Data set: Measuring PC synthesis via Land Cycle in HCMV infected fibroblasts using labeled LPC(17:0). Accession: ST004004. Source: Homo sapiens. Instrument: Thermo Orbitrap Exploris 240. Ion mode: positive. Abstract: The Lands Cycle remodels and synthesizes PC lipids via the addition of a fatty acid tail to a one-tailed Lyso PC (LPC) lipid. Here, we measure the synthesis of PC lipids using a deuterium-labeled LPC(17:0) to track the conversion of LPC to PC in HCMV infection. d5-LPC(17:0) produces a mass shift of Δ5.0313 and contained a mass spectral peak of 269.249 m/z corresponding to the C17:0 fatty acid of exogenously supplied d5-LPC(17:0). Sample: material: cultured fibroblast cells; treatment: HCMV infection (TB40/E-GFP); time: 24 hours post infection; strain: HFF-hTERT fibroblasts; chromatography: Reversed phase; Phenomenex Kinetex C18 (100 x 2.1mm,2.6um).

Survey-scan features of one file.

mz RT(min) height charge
540.535 6.94 8.6e4 -
363.157 6.94 8.2e4 -
856.506 6.94 6.6e4 -
724.570 6.95 4.7e5 1
385.347 6.95 3.8e5 1
368.389 6.95 2.6e5 -
453.394 6.95 1.9e5 -
796.507 6.95 1.2e5 -
734.569 6.95 1.2e5 -
960.660 6.95 6.6e4 -
449.396 6.96 3.8e5 -
782.558 6.96 2.6e5 -
427.414 6.96 2.6e5 -
751.571 6.96 1.6e5 -
668.618 6.96 1.5e5 -
444.441 6.96 1.4e5 -
694.617 6.96 1.3e5 -
890.655 6.96 1.3e5 -
1226.808 6.96 9.6e4 -
766.595 6.96 8.6e4 -
714.505 6.96 8.2e4 -
734.470 6.96 8.2e4 -
712.488 6.98 2.3e5 1
965.616 6.98 1.1e5 1
785.584 6.99 2.2e5 1
821.510 6.99 1.2e5 -
240.269 7.00 3.4e5 -
858.524 7.00 2.8e5 -
530.420 7.00 2.5e5 1
909.543 7.00 2.0e5 1
712.572 7.00 1.7e5 -
832.507 7.00 1.4e5 -
937.557 7.00 9.1e4 -
927.532 7.00 8.7e4 -
558.485 7.02 3.9e5 1
990.699 7.02 2.4e5 1
1001.530 7.02 2.1e5 1
795.559 7.02 1.8e5 -
768.553 7.03 6.6e5 -
534.524 7.03 2.9e5 1
1488.891 7.03 1.7e5 1
637.624 7.03 1.6e5 -
572.437 7.03 1.4e5 -
562.500 7.03 1.3e5 -
500.482 7.03 1.2e5 -
460.306 7.03 7.9e4 -
865.578 7.05 6.2e5 1
677.582 7.05 5.8e5 1
1194.817 7.05 4.7e5 1
1466.909 7.05 4.1e5 1
711.569 7.05 3.7e5 -
736.584 7.05 3.5e5 -
1483.935 7.05 2.6e5 1
419.243 7.05 1.4e5 -
830.568 7.05 1.4e5 -
564.535 7.05 1.3e5 -
858.584 7.05 1.2e5 -
503.414 7.05 1.0e5 -
798.524 7.06 6.6e5 1
496.362 7.06 5.5e5 1
728.520 7.06 4.3e5 1
1259.796 7.06 3.9e5 1
662.500 7.06 3.7e5 1
693.613 7.06 3.0e5 -
805.574 7.06 2.9e5 -
803.557 7.06 2.8e5 -
827.560 7.06 2.7e5 -
824.543 7.06 2.5e5 1
579.534 7.06 2.4e5 -
409.383 7.06 1.9e5 -
760.584 7.06 1.9e5 -
517.446 7.06 1.9e5 -
419.262 7.06 1.6e5 -
660.614 7.06 1.6e5 -
531.462 7.06 1.6e5 -
544.457 7.06 1.5e5 -
792.610 7.06 1.5e5 -
341.305 7.06 1.4e5 -
479.320 7.06 1.4e5 -
748.512 7.06 1.3e5 -
675.543 7.06 1.2e5 -
773.584 7.06 1.2e5 -
831.572 7.06 1.2e5 -
767.558 7.06 1.1e5 -
1309.835 7.06 1.1e5 -
660.489 7.06 1.0e5 -
642.342 7.06 9.4e4 -
306.277 7.06 7.4e4 -
822.524 7.07 5.4e5 1
769.555 7.07 4.7e5 -
864.704 7.07 4.2e5 -
591.534 7.07 3.8e5 1
800.543 7.07 3.7e5 1
655.565 7.07 3.4e5 1
466.259 7.07 3.4e5 1
512.504 7.07 3.2e5 -
818.568 7.07 3.0e5 1
492.426 7.07 2.9e5 -
915.594 7.07 2.8e5 -
511.374 7.07 2.4e5 -
437.273 7.07 2.4e5 -
422.217 7.07 2.2e5 -
937.576 7.07 2.0e5 1
608.609 7.07 1.7e5 -
464.264 7.07 1.6e5 -
774.527 7.07 1.5e5 -
420.219 7.07 1.4e5 -
489.415 7.07 1.4e5 -
402.208 7.07 1.3e5 -
793.557 7.07 1.0e5 -
210.121 7.07 9.2e4 -
498.400 7.07 9.1e4 -
610.410 7.07 6.1e4 -
786.503 7.09 6.4e5 1
811.600 7.09 5.4e5 1
774.503 7.09 4.7e5 1
702.506 7.09 3.4e5 -
678.506 7.09 3.3e5 -
719.628 7.09 2.8e5 1
826.558 7.09 2.6e5 -
808.485 7.09 2.2e5 -
824.579 7.09 2.0e5 -
485.273 7.09 1.7e5 -
762.587 7.09 1.4e5 -
462.266 7.09 1.3e5 -
575.503 7.09 1.2e5 -
884.598 7.09 1.2e5 -
743.586 7.09 1.2e5 -
674.504 7.09 8.4e4 -
286.301 7.09 8.4e4 -
358.368 7.09 7.3e4 -
576.496 7.10 4.2e5 -
554.514 7.10 3.6e5 -
1280.857 7.10 3.2e5 -
972.733 7.10 1.8e5 -
1307.794 7.10 1.7e5 -
699.255 7.10 1.2e5 -
228.966 7.10 9.5e4 -
490.228 7.10 8.3e4 -
630.478 7.10 8.3e4 -
738.503 7.11 4.1e5 1
820.507 7.11 2.2e5 -
779.536 7.11 1.8e5 -
762.600 7.11 1.5e5 -
807.558 7.11 1.4e5 -
800.579 7.11 1.4e5 -
802.558 7.11 1.3e5 -
760.485 7.11 1.2e5 -
734.511 7.11 9.9e4 -
890.509 7.11 8.8e4 -
762.503 7.13 6.2e5 1
903.594 7.13 2.9e5 1
784.485 7.13 2.7e5 1
794.588 7.13 2.5e5 1
814.603 7.13 2.1e5 -
774.660 7.13 2.0e5 -
654.400 7.13 1.9e5 2
678.543 7.13 1.8e5 -
860.540 7.13 1.6e5 -
816.505 7.13 1.3e5 -
777.562 7.13 9.4e4 -
821.526 7.13 6.6e4 -
925.576 7.14 5.3e5 1
882.621 7.14 3.3e5 1
524.504 7.14 3.1e5 -
266.284 7.14 3.0e5 -
546.486 7.14 2.2e5 1
819.558 7.14 1.5e5 -
880.504 7.14 7.4e4 -
221.117 7.14 6.6e4 -
908.621 7.15 5.0e5 1
913.576 7.15 3.5e5 1
766.475 7.15 2.5e5 -
799.545 7.15 2.2e5 -
892.597 7.15 1.5e5 -
947.558 7.15 1.2e5 -
1068.740 7.15 8.6e4 -
631.565 7.17 2.9e5 -
839.512 7.17 2.4e5 1
429.311 7.17 1.7e5 -
1357.833 7.17 1.6e5 1
815.606 7.17 1.2e5 -
861.543 7.17 1.1e5 -
812.519 7.18 5.8e5 1
808.574 7.18 5.2e5 -
880.602 7.18 3.9e5 1
554.550 7.18 3.6e5 1
394.347 7.18 2.8e5 -
508.449 7.18 1.7e5 -
442.228 7.18 1.4e5 -
395.350 7.18 1.3e5 -
509.504 7.18 1.3e5 -
812.493 7.18 1.3e5 -
817.723 7.19 1.6e5 -
760.607 7.19 1.5e5 -
406.345 7.19 1.3e5 -
1335.852 7.19 1.1e5 -
540.535 7.21 3.1e5 1
497.382 7.21 1.3e5 -
672.604 7.21 1.0e5 -
856.584 7.21 1.0e5 -
453.225 7.21 9.8e4 -
967.631 7.22 5.2e5 1
962.676 7.22 4.2e5 1
748.485 7.22 3.5e5 -
848.538 7.22 3.4e5 -
816.550 7.22 3.0e5 1
822.585 7.22 2.3e5 1
414.270 7.22 1.7e5 -
896.621 7.22 1.5e5 -
550.353 7.22 1.3e5 -
563.503 7.22 1.3e5 -
814.526 7.22 1.1e5 -
551.371 7.22 9.0e4 -
619.566 7.22 7.4e4 -
804.550 7.24 6.8e5 -
415.037 7.24 5.7e5 -
281.051 7.24 5.1e5 -
810.501 7.24 3.8e5 1
709.553 7.24 2.6e5 -
828.550 7.24 2.2e5 1
809.576 7.24 2.1e5 -
297.046 7.24 1.8e5 -
792.491 7.24 1.7e5 -
865.527 7.24 1.6e5 -
843.629 7.24 1.6e5 -
1080.740 7.24 1.4e5 -
484.384 7.24 1.1e5 -
834.237 7.24 9.6e4 -
743.606 7.25 1.5e5 -
901.576 7.25 9.0e4 -
762.580 7.25 8.9e4 -
728.603 7.26 5.6e5 -
710.593 7.26 2.2e5 -
634.540 7.26 1.4e5 -
856.504 7.26 1.4e5 -
891.678 7.26 1.2e5 -
366.373 7.26 1.1e5 -
764.558 7.28 5.5e5 1
550.519 7.28 2.8e5 -
674.511 7.28 2.5e5 -
498.392 7.28 2.4e5 -
572.501 7.28 2.3e5 -
1251.830 7.28 2.0e5 1
900.667 7.28 1.1e5 -
837.615 7.29 3.7e5 -
1106.755 7.29 2.9e5 1
842.625 7.29 2.8e5 -
906.618 7.29 2.7e5 1
849.541 7.29 2.5e5 -
714.542 7.29 2.1e5 -
696.494 7.29 1.1e5 -
1128.737 7.30 2.1e5 -
854.566 7.30 1.8e5 -
528.410 7.30 1.6e5 -
838.509 7.30 1.3e5 -
274.274 7.30 1.3e5 -
532.448 7.30 1.0e5 -
840.574 7.32 4.1e5 -
692.522 7.32 3.5e5 -
502.293 7.32 3.1e5 -
1277.846 7.32 2.2e5 -
830.566 7.33 6.1e5 1
822.501 7.33 5.9e5 1
1103.866 7.33 5.7e5 1
805.553 7.33 5.4e5 1
690.542 7.33 4.2e5 -
541.446 7.33 4.1e5 1
572.488 7.33 3.7e5 1
687.200 7.33 1.4e5 -
815.537 7.33 1.3e5 -
838.618 7.34 1.9e5 -
774.501 7.34 1.8e5 -
814.534 7.34 1.5e5 -
704.558 7.34 1.5e5 -
1129.741 7.34 1.3e5 -
425.174 7.34 1.1e5 -
798.501 7.36 6.8e5 1
934.636 7.36 4.6e5 1
782.555 7.36 4.0e5 -
939.592 7.36 2.5e5 -
341.268 7.36 2.1e5 -
750.660 7.36 1.3e5 -
453.394 7.36 1.2e5 -
616.542 7.36 1.2e5 -
692.558 7.37 5.5e5 1
679.598 7.37 5.1e5 1
792.491 7.37 4.5e5 1
613.519 7.37 3.2e5 -
841.575 7.37 1.8e5 -
531.462 7.37 1.7e5 -
524.408 7.37 1.6e5 -
826.509 7.37 1.5e5 -
251.164 7.37 1.4e5 -
752.519 7.38 6.8e5 1
625.624 7.38 6.5e5 -
1100.940 7.38 3.4e5 -
664.640 7.38 3.4e5 -
651.620 7.38 2.2e5 -
896.636 7.38 2.2e5 -
576.475 7.40 6.3e5 -
1098.012 7.40 6.3e5 -
563.519 7.40 4.5e5 -
265.272 7.40 3.0e5 -
602.471 7.40 2.5e5 -
586.438 7.40 1.7e5 -
1154.753 7.41 5.2e5 1
700.527 7.41 4.3e5 -
611.184 7.41 2.5e5 1
1490.906 7.41 2.4e5 -
1468.925 7.41 2.4e5 -
578.531 7.41 2.3e5 -
691.546 7.41 2.2e5 -
795.629 7.42 3.7e5 -
583.508 7.42 2.8e5 -
359.205 7.42 2.0e5 -
894.618 7.42 2.0e5 -
872.636 7.42 1.9e5 -
853.527 7.42 1.9e5 -
829.577 7.42 1.8e5 -
450.358 7.42 1.7e5 -
485.273 7.42 1.5e5 -
532.436 7.42 1.1e5 -
847.597 7.44 4.9e5 1
736.542 7.44 4.6e5 -
842.566 7.44 4.3e5 1
707.490 7.44 3.8e5 1
1333.834 7.44 1.5e5 -
577.519 7.45 6.4e5 1
757.621 7.45 4.5e5 -
607.391 7.45 3.2e5 -
830.488 7.45 1.9e5 -
817.577 7.45 1.8e5 -
853.670 7.45 1.1e5 -
824.516 7.46 2.8e5 -
785.528 7.46 1.4e5 -
540.418 7.48 3.1e5 -
712.527 7.48 2.1e5 -
400.181 7.48 2.0e5 -
756.493 7.48 1.4e5 -
666.687 7.49 5.5e5 -
660.592 7.49 4.0e5 1
836.605 7.49 3.2e5 -
862.554 7.49 2.9e5 -
858.617 7.49 2.8e5 -
414.270 7.49 1.7e5 -
824.538 7.49 1.7e5 -
251.164 7.49 1.3e5 -
1354.894 7.50 3.5e5 -
836.636 7.50 3.2e5 1
891.584 7.50 2.8e5 -
804.574 7.50 2.6e5 -
395.226 7.50 2.1e5 -
886.553 7.50 1.8e5 -
805.628 7.50 1.5e5 -
688.527 7.52 4.4e5 -
1120.770 7.52 3.6e5 1
419.262 7.52 1.9e5 -
816.574 7.53 4.5e5 -
788.499 7.53 2.0e5 -
788.516 7.54 6.7e5 1
704.558 7.54 5.2e5 1
820.642 7.54 3.8e5 -
791.577 7.54 3.5e5 -
604.538 7.54 3.0e5 -
624.236 7.54 2.8e5 -
764.558 7.54 2.3e5 -
464.264 7.54 1.6e5 -
522.524 7.56 6.5e5 -
780.589 7.56 6.4e5 -
840.524 7.56 4.6e5 -
783.067 7.56 4.5e5 -
855.584 7.56 3.7e5 -
783.636 7.56 3.4e5 -
720.580 7.56 2.9e5 -
844.536 7.56 2.6e5 -
856.504 7.56 1.5e5 -
817.593 7.56 1.5e5 -
641.655 7.57 5.6e5 -
728.519 7.57 4.9e5 -
566.531 7.57 3.7e5 -
603.534 7.57 2.8e5 -
803.571 7.57 1.9e5 -
868.547 7.58 3.4e5 -
772.076 7.58 2.9e5 -
747.628 7.58 2.2e5 -
828.574 7.58 2.1e5 -
450.358 7.58 1.5e5 -
742.574 7.60 5.6e5 -
785.082 7.60 2.3e5 -
851.556 7.61 6.7e5 -
806.508 7.61 5.9e5 1
627.534 7.61 5.4e5 -
799.543 7.61 5.2e5 -
771.561 7.61 4.1e5 -
1537.103 7.61 3.3e5 -
842.589 7.61 3.0e5 -
1529.133 7.61 2.9e5 -
714.543 7.61 2.6e5 -
918.540 7.61 2.4e5 -
